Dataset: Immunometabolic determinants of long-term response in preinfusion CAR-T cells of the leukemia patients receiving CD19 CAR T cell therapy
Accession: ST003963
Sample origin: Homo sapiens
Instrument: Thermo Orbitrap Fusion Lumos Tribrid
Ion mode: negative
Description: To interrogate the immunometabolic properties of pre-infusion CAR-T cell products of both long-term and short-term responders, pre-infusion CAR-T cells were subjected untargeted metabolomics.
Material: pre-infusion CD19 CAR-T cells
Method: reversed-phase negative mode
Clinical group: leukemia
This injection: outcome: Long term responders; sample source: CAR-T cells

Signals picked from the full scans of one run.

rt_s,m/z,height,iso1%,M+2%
708,379.003,2.5e5,-,-
708,331.002,2.5e5,-,-
708,427.004,2.1e5,-,-
708,397.012,1.8e5,-,-
708,250.979,1.6e5,-,-
708,447.028,1.6e5,-,-
708,375.009,1.6e5,-,-
708,345.000,1.6e5,-,-
708,334.978,1.5e5,-,-
708,494.992,1.5e5,-,-
708,591.012,1.5e5,-,-
708,135.971,1.4e5,-,-
708,387.027,1.4e5,-,-
708,293.005,1.3e5,-,-
708,245.003,1.3e5,-,-
708,413.025,1.2e5,-,-
708,461.025,1.1e5,-,-
708,146.000,1.1e5,-,-
708,373.012,3.6e5,-,-
708,433.013,3.1e5,-,-
708,417.001,3.1e5,-,-
708,294.984,3.0e5,-,-
708,344.982,2.5e5,-,-
708,328.987,2.5e5,-,-
708,186.983,2.5e5,-,-
708,487.022,2.5e5,-,-
708,432.995,2.4e5,-,-
708,360.994,2.4e5,-,-
708,402.985,2.2e5,-,-
708,152.997,2.1e5,-,-
708,302.989,2.0e5,-,-
708,238.981,1.9e5,-,-
708,329.006,1.9e5,-,-
708,459.011,1.9e5,-,-
708,493.014,1.9e5,-,-
708,315.009,1.8e5,-,-
708,503.017,1.8e5,-,-
708,289.012,1.6e5,-,-
708,254.991,1.5e5,-,-
708,502.998,1.5e5,-,-
708,504.995,1.5e5,-,-
708,368.982,1.4e5,-,-
708,212.998,1.4e5,-,-
708,286.977,1.4e5,-,-
708,272.981,1.4e5,-,-
708,475.023,1.4e5,-,-
708,508.988,1.3e5,-,-
708,529.032,1.2e5,-,-
708,435.028,1.2e5,-,-
708,116.996,1.2e5,-,-
708,380.983,1.2e5,-,-
708,149.995,1.1e5,-,-
708,191.014,1.0e5,-,-
708,557.007,1.0e5,-,-
708,264.975,9.0e4,-,-
709,401.006,3.9e5,-,-
709,300.993,3.5e5,-,-
709,401.899,3.4e5,-,-
709,332.999,3.2e5,-,-
709,451.003,3.1e5,-,-
709,389.006,3.0e5,-,-
709,410.163,2.8e5,-,-
709,334.997,2.8e5,-,-
709,483.010,2.7e5,-,-
709,456.995,2.6e5,-,-
709,445.013,2.6e5,-,-
709,413.006,2.6e5,-,-
709,371.015,2.5e5,-,-
709,537.020,2.5e5,-,-
709,463.004,2.4e5,-,-
709,316.922,2.4e5,-,-
709,241.011,2.4e5,-,-
709,465.019,2.3e5,-,-
709,405.000,2.3e5,-,-
709,448.988,2.3e5,-,-
709,352.988,2.3e5,-,-
709,278.989,2.3e5,-,-
709,424.989,2.2e5,-,-
709,515.016,2.2e5,-,-
709,471.010,2.2e5,-,-
709,437.024,2.2e5,-,-
709,272.998,2.0e5,-,-
709,343.002,2.0e5,-,-
709,266.990,1.9e5,-,-
709,288.993,1.8e5,-,-
709,273.017,1.8e5,-,-
709,585.020,1.8e5,-,-
709,553.014,1.8e5,-,-
709,190.994,1.8e5,-,-
709,158.988,1.7e5,-,-
709,613.015,1.7e5,-,-
709,487.004,1.7e5,-,-
709,378.985,1.7e5,-,-
709,312.993,1.7e5,-,-
709,284.981,1.6e5,-,-
709,395.015,1.6e5,-,-
709,462.986,1.6e5,-,-
709,482.992,1.6e5,-,-
709,450.986,1.5e5,-,-
709,479.017,1.5e5,-,-
